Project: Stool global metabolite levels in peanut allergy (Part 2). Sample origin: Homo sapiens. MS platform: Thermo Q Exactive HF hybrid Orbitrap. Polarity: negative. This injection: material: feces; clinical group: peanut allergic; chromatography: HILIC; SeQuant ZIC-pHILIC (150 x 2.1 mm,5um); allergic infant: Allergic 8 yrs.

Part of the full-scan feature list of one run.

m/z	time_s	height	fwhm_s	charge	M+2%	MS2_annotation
295.1559	184	3.2e6	13	2	-
261.1785	184	2.5e6	22	2	-
238.1574	184	2.1e6	19	2	-
373.2749	184	2.1e6	17	1	-
226.1573	184	1.8e6	20	2	-
262.1863	184	1.7e6	21	2	-
225.1494	184	1.6e6	19	-	-
275.1942	184	1.2e6	20	2	-
249.1784	184	6.5e5	22	2	-
204.1441	184	6.3e5	16	2	-
251.1652	184	6.1e5	24	2	-
227.1650	184	5.5e5	23	2	-
479.3375	184	5.2e5	22	-	-
263.1941	184	5.0e5	21	2	-
477.3218	184	4.9e5	32	1	-
215.1650	184	4.0e5	11	-	-
255.1328	184	3.0e5	23	-	-
273.1785	184	2.7e5	29	-	-
179.0907	186	2.8e6	14	2	-
260.1705	186	1.1e6	32	2	-
359.1900	186	9.2e5	14	1	-
523.3642	186	4.0e5	27	1	-
455.3531	186	3.8e5	26	1	-
284.1993	186	3.4e5	30	-	-
461.3271	186	3.1e5	33	-	-
157.1228	188	2.3e6	11	1	-
313.2386	188	8.0e5	19	-	-
156.1148	189	4.5e6	13	2	-
248.1293	189	7.4e5	13	1	-
297.1135	189	5.8e5	17	1	-
200.0962	189	3.4e5	17	-	-
375.2908	191	2.6e7	18	1	2
248.1705	191	3.2e6	20	2	-
212.1415	191	2.7e6	25	2	-
294.1483	191	1.1e6	17	2	-
485.3272	191	9.3e5	20	-	-	C30H45O5-
155.1072	191	5.4e5	14	-	-
225.6511	191	3.9e5	31	-	-
213.1041	192	6.1e6	12	2	-
389.2700	192	5.1e6	14	1	-
471.3478	192	1.6e6	22	-	-
214.1446	192	1.1e6	12	1	-
143.1070	192	8.3e5	14	-	-
425.2911	192	5.3e5	30	-	-
427.2156	192	3.6e5	16	1	-
187.0883	192	3.1e5	21	-	-
106.0402	192	2.8e5	7	-	-
256.1409	192	2.8e5	12	-	-
247.1627	194	4.9e6	21	2	-
224.1415	194	7.7e5	28	2	-
210.1132	194	6.8e5	16	-	-
497.3485	194	4.9e5	24	1	-
447.3112	194	4.3e5	18	1	-
259.1627	194	4.2e5	35	-	-
190.1282	194	3.2e5	30	2	-
227.1224	194	3.0e5	10	-	-
335.1977	196	3.2e6	12	1	-
319.2024	196	1.8e6	12	1	-	C18H27N2O3-
246.1548	196	1.6e6	30	2	-
211.1336	196	1.6e6	26	-	-
237.1495	196	6.6e5	29	-	-
210.1312	196	5.6e5	14	2	-
213.1493	196	5.5e5	26	2	-
193.0882	196	3.4e5	12	-	-
245.9358	196	3.3e5	12	-	-
235.1172	198	9.6e5	20	-	-
234.1133	198	9.0e5	11	-	-
472.3511	198	5.3e5	22	1	-
283.1914	198	5.2e5	36	2	-
235.1624	198	4.8e5	26	2	-
211.1448	198	4.5e5	15	-	-
461.2911	198	3.5e5	19	1	-
539.3587	198	3.4e5	28	1	-
451.3064	198	3.4e5	35	-	-
312.1765	199	1.8e6	13	2	-
234.1094	199	1.1e6	22	-	-
495.3328	199	8.3e5	25	1	-
297.0815	199	7.4e5	15	-	-
493.3167	199	5.6e5	28	1	-
423.2752	199	5.2e5	24	1	-
469.3168	199	4.2e5	22	1	49
463.2704	199	3.5e5	23	-	-
625.3606	199	3.0e5	11	1	-
521.3481	199	2.9e5	31	-	-
437.2905	199	2.7e5	17	-	-
297.1714	201	1.6e8	13	2	-
391.2857	201	6.0e7	13	1	2	C24H39O4-
595.3507	201	3.0e7	13	1	4
593.3349	201	1.1e7	13	1	-
200.1288	201	2.8e6	10	-	-
226.1081	201	2.0e6	11	1	-
397.2130	201	1.1e6	13	1	-
277.1556	201	8.1e5	13	-	-
275.1306	201	6.2e5	17	2	-
245.1468	201	5.5e5	34	2	-
465.3219	201	4.3e5	26	1	-
187.0064	201	3.8e5	11	-	-
189.1203	201	3.7e5	24	-	-
233.6212	201	3.6e5	13	-	-
215.1361	201	3.0e5	25	-	-
231.1493	201	2.9e5	18	-	-
296.2550	201	2.9e5	10	-	-
443.3011	201	2.9e5	18	-	-
269.6777	201	2.8e5	24	-	-
296.1638	203	3.9e7	13	2	-
449.3270	203	1.0e6	15	1	-
297.0779	203	1.0e6	15	2	-
129.0912	203	9.8e5	12	-	-
221.1466	203	7.1e5	21	-	-
270.1838	203	6.1e5	35	-	-
305.0920	203	5.2e5	10	-	-
297.2615	203	4.4e5	15	-	-
211.6352	203	4.1e5	24	-	-
182.1126	203	4.0e5	18	-	-
356.1713	203	3.8e5	12	-	-
391.1482	203	3.2e5	11	-	-
541.3744	203	2.9e5	26	-	-
449.2906	203	2.9e5	30	-	-
305.1871	205	8.2e7	10	1	1	C17H25N2O3-
259.1816	205	6.7e6	10	1	-
487.3428	205	2.2e6	15	1	-
303.1715	205	1.7e6	10	-	-
295.6578	205	8.2e5	12	-	-
231.1312	205	6.1e5	19	2	-
591.3193	205	5.8e5	14	1	-
467.3012	205	5.4e5	21	1	-
373.0709	205	5.1e5	12	2	-
199.0881	205	5.0e5	16	-	-
481.3167	205	3.8e5	18	-	-
257.1658	205	3.7e5	8	-	-
351.1926	205	3.4e5	12	-	-
240.0747	205	3.2e5	17	-	-
263.1577	205	3.2e5	18	-	-
337.1585	205	3.1e5	16	-	-
377.2326	205	3.0e5	14	-	-
267.1602	205	2.9e5	37	-	-
142.0990	205	2.8e5	8	-	-
238.1082	205	2.7e5	16	-	-
435.3120	205	2.7e5	14	-	-
199.0760	208	6.6e6	12	1	-
243.1713	208	2.9e6	10	1	-
233.1468	208	1.6e6	23	2	-
234.1546	208	1.5e6	22	2	-
220.0977	208	1.3e6	8	-	-
218.0855	208	4.8e5	8	-	-
397.2594	208	3.8e5	18	-	-
272.0926	208	3.3e5	8	-	-
186.0803	208	2.9e5	19	-	-
465.2862	208	2.7e5	16	-	-
198.1256	210	1.2e6	12	2	-
214.6093	210	9.4e5	10	-	-
232.1389	210	8.9e5	23	2	-
337.1767	210	8.2e5	12	-	-
199.0972	210	6.2e5	8	-	-
227.0921	210	5.5e5	10	-	-
112.9620	210	4.7e5	8	-	-
205.1336	210	4.5e5	14	-	-
218.1414	210	4.1e5	21	-	-
221.1013	210	3.7e5	16	-	-
353.2332	210	3.7e5	21	-	-
225.1309	210	3.6e5	12	-	-
291.1717	210	2.8e5	21	-	-
240.1363	210	2.7e5	14	-	-
319.1664	211	1.7e7	8	1	12	C17H23N2O4-
68.9946	211	6.9e6	6	-	-
305.1691	211	4.7e6	8	2	-
220.1389	211	3.6e6	10	2	-
129.0549	211	3.4e6	8	-	-
285.1133	211	2.5e6	8	1	-	C17H17O4-
304.1611	211	2.5e6	10	2	-
229.1554	211	1.9e6	8	1	-
219.1312	211	1.9e6	8	2	-
257.1304	211	1.7e6	8	2	-
186.1131	211	1.7e6	8	-	-
197.1178	211	1.3e6	10	-	-
256.1679	211	1.1e6	26	2	-
269.1759	211	1.1e6	28	-	-
329.1608	211	1.1e6	10	-	-
163.1046	211	1.1e6	8	-	-
343.2124	211	1.1e6	14	1	-
176.1125	211	1.0e6	10	-	-
345.2280	211	1.0e6	12	-	-
210.1258	211	9.5e5	19	2	-
208.1282	211	9.5e5	12	2	-
405.2647	211	9.1e5	16	1	-
198.0802	211	8.4e5	10	-	-
164.1125	211	8.3e5	10	-	-
205.1153	211	8.3e5	8	-	-
241.1442	211	8.1e5	12	2	-
327.2174	211	7.7e5	16	-	-
171.1021	211	7.5e5	10	-	-
179.1140	211	7.3e5	8	3	-
206.1232	211	7.1e5	8	2	-
234.6109	211	7.0e5	12	-	-
254.1521	211	6.9e5	23	2	-
204.1258	211	6.9e5	12	-	-
182.0453	211	6.6e5	8	-	-
268.1680	211	6.5e5	28	2	-
302.1447	211	6.4e5	8	-	-
218.1232	211	6.1e5	14	-	-
183.1022	211	5.9e5	10	-	-
175.1046	211	5.9e5	12	-	-
441.2856	211	5.7e5	14	1	-
196.1101	211	5.4e5	8	-	-
162.0965	211	5.3e5	10	-	-
609.3285	211	5.2e5	10	1	-
225.1128	211	5.2e5	12	-	-
228.1363	211	5.0e5	8	-	-
191.1179	211	5.0e5	12	-	-
196.0935	211	4.9e5	18	-	-
267.1238	211	4.9e5	10	-	-
177.1203	211	4.8e5	28	2	-
207.1307	211	4.7e5	12	-	-
169.1045	211	4.7e5	12	-	-
217.1336	211	4.6e5	10	-	-
213.1308	211	4.5e5	12	-	-
253.1446	211	4.5e5	21	-	-
226.1390	211	4.3e5	16	-	-
227.1466	211	4.3e5	12	-	-
212.1230	211	4.2e5	10	-	-
229.1440	211	4.2e5	12	-	-
178.1101	211	4.1e5	10	-	-
317.1507	211	4.1e5	8	-	-
223.1337	211	4.0e5	32	-	-
133.0574	211	4.0e5	6	-	-
329.2331	211	3.9e5	14	-	-
234.6286	211	3.8e5	8	-	-
204.1072	211	3.8e5	8	-	-
203.6338	211	3.7e5	8	-	-
253.1190	211	3.5e5	8	-	-
395.2434	211	3.5e5	12	-	-
183.1203	211	3.5e5	10	-	-
421.2595	211	3.4e5	25	-	-
344.1500	211	3.2e5	10	-	-
170.1123	211	3.2e5	10	-	-
179.7860	211	3.0e5	8	-	-
209.1180	211	3.0e5	18	-	-
339.2177	211	3.0e5	18	-	-
411.2386	211	2.9e5	16	-	-
351.2172	211	2.9e5	20	-	-
240.1546	211	2.9e5	23	-	-
264.1651	211	2.9e5	27	-	-
203.1177	211	2.9e5	18	-	-
168.0969	211	2.9e5	8	-	-
198.1075	211	2.9e5	8	-	-
263.1404	211	2.9e5	14	-	-
513.3433	211	2.8e5	21	-	-
211.6309	211	2.7e5	10	-	-
112.9845	213	2.6e8	13	1	-
115.0754	213	9.2e6	8	-	-
174.9854	213	6.7e6	11	-	-
149.0601	213	4.2e6	8	-	-
321.1820	213	3.5e6	8	1	5	C17H25N2O4-
307.1665	213	3.4e6	10	1	-
227.1285	213	2.7e6	10	-	-
239.1285	213	2.6e6	8	2	-
407.2800	213	2.5e6	10	1	-
206.0818	213	2.1e6	10	1	-
255.1600	213	2.0e6	16	2	-
169.7704	213	1.8e6	10	3	-
185.1179	213	1.1e6	10	-	-
303.1531	213	1.0e6	10	2	-
170.4423	213	9.2e5	8	-	-
305.1507	213	9.2e5	10	-	-
611.3446	213	9.0e5	10	1	-
184.1099	213	8.1e5	8	-	-
479.2649	213	8.0e5	10	-	-
202.1281	213	7.7e5	12	-	-
450.2501	213	6.9e5	8	2	-
643.3344	213	6.9e5	10	1	-
386.7185	213	6.2e5	8	-	-
184.0973	213	6.1e5	13	-	-
261.1608	213	5.6e5	10	-	-
242.1519	213	5.3e5	18	2	-
369.2278	213	5.1e5	10	-	-
659.3288	213	4.6e5	8	-	-
325.2017	213	4.3e5	18	-	-
192.1257	213	4.3e5	10	-	-
299.8312	213	4.2e5	8	3	-
170.0940	213	4.1e5	11	-	-
243.1600	213	3.9e5	16	-	-
178.4424	213	3.8e5	8	-	-
190.1099	213	3.8e5	10	-	-
355.1867	213	3.7e5	8	-	-
367.2125	213	3.7e5	10	-	-
511.3272	213	3.7e5	23	-	-
439.2695	213	3.6e5	22	-	-
607.3139	213	3.6e5	10	-	-
299.1862	213	3.5e5	12	-	-
359.2073	213	3.4e5	8	-	-
341.1966	213	3.4e5	20	-	-
371.2437	213	3.3e5	22	-	-
169.0984	213	3.3e5	11	-	-
156.0968	213	3.2e5	8	-	-
277.1732	213	3.1e5	26	-	-
313.1663	213	3.0e5	10	-	-
242.1070	213	2.7e5	18	-	-
323.1609	215	1.9e6	16	-	-	C16H23N2O5-
249.0503	215	1.1e6	10	3	-
217.6187	215	4.9e5	8	-	-
150.0966	217	5.0e5	17	-	-
166.0810	219	3.2e5	14	2	-
134.0059	223	5.1e6	17	1	-
172.0972	223	2.8e6	30	1	-	C8H14NO3-
132.0446	223	6.6e5	15	-	-
131.0436	223	4.6e5	5	-	-
197.9682	223	3.6e5	19	-	-
144.0447	223	3.1e5	15	-	-
131.0703	227	4.3e7	32	1	-
165.0549	228	1.7e7	26	1	-
121.0284	230	2.6e6	12	1	-
131.0976	231	4.4e5	6	-	-
150.0010	233	2.7e6	11	1	3
131.0431	234	4.3e5	13	-	-
101.0413	235	6.5e5	9	-	-
101.0777	238	6.3e5	8	-	-
154.0867	242	1.0e6	31	-	-	C8H12NO2-
99.0441	242	4.6e5	24	-	-
101.0780	245	8.6e5	9	-	-
190.0537	247	6.0e5	45	-	-
398.0074	247	2.9e5	31	-	-
399.0009	249	7.1e5	30	-	-
459.9998	249	6.0e5	35	-	-
101.0784	250	9.2e5	6	1	-
101.0419	250	7.8e5	8	-	-
101.0779	254	1.0e6	14	1	-
135.0441	255	5.8e6	36	1	-
395.0072	255	3.1e6	30	-	-	C12H18Cl3O8-
458.0028	255	6.0e5	37	-	-
397.0043	259	2.7e6	30	-	-
101.0597	260	8.8e7	44	1	-
91.0542	260	3.8e6	36	-	-
101.0780	265	1.0e6	14	1	-
101.0411	265	6.7e5	6	-	-
158.0815	267	1.0e6	44	1	-
101.0417	269	9.3e5	4	1	2
149.0269	270	7.3e6	32	1	2
101.0410	271	9.4e5	5	1	-
101.0416	277	6.9e5	9	-	-
137.0235	277	4.0e5	17	1	-
117.0546	282	2.3e7	32	1	-
173.0448	289	3.0e5	33	-	-
117.0775	289	2.8e5	22	-	-
100.9847	290	3.4e5	81	-	-
198.0768	292	1.2e6	41	-	-
216.0331	296	7.6e6	21	1	2
119.0161	296	3.2e6	27	1	2
87.0586	296	6.4e5	9	-	-
125.0601	296	2.9e5	9	-	-
125.0345	299	2.4e7	18	1	-
87.0581	299	5.7e5	8	-	-
201.1237	299	4.9e5	39	-	-
87.0292	300	8.8e5	7	-	-
87.0589	300	5.1e5	4	-	-
159.0655	301	5.9e5	19	-	-
219.0867	304	5.3e5	35	1	-
181.0918	304	3.1e5	33	-	-
99.0076	306	2.8e5	31	-	-
87.0587	307	1.4e6	8	-	-
87.0292	309	1.3e6	13	-	-
159.0654	309	5.6e5	20	-	-
87.0594	309	4.8e5	7	-	-
144.0658	309	4.5e5	34	-	-
89.0481	312	2.8e5	25	-	-
138.0552	313	5.4e5	31	-	-
87.0440	316	9.7e7	29	1	-
147.0652	316	5.9e6	25	1	-
297.1553	317	4.0e6	29	1	1
87.0588	318	1.4e6	5	-	-
87.0293	318	1.3e6	12	1	-
165.0549	318	4.6e5	22	-	-
144.0658	324	3.2e5	15	-	-
231.1345	325	4.1e5	44	-	-
87.0582	327	3.7e5	8	-	-
238.0716	329	5.1e5	22	1	-
197.0674	331	7.0e5	22	1	-
235.6185	331	3.9e5	25	2	-
204.0661	337	1.6e6	19	1	-
173.0450	338	5.0e5	25	-	-
274.0930	338	3.8e5	31	1	-
199.0718	338	3.2e5	27	-	-
229.1442	340	4.1e6	31	1	-	C12H21O4-
195.0518	340	2.5e6	27	-	-	C7H7N4O3-
114.0674	342	6.0e6	34	-	-
166.0172	342	3.2e6	20	1	2
114.5692	342	6.4e5	19	-	-
222.0767	348	7.6e5	22	1	-
111.0396	348	3.9e5	12	-	-
236.0560	348	3.5e5	19	-	-
111.0189	350	3.2e7	17	1	-
181.0920	350	7.6e5	21	2	-
213.0625	351	5.2e5	14	-	-
363.1921	351	4.0e5	22	-	-
103.0389	354	8.5e6	22	1	-
187.1082	355	4.1e5	35	1	-
214.0175	361	2.3e6	18	-	-
184.0609	361	1.1e6	22	-	-
199.0606	362	9.6e5	18	1	-
136.0190	362	3.4e5	9	-	-
131.0703	366	4.9e6	25	-	-
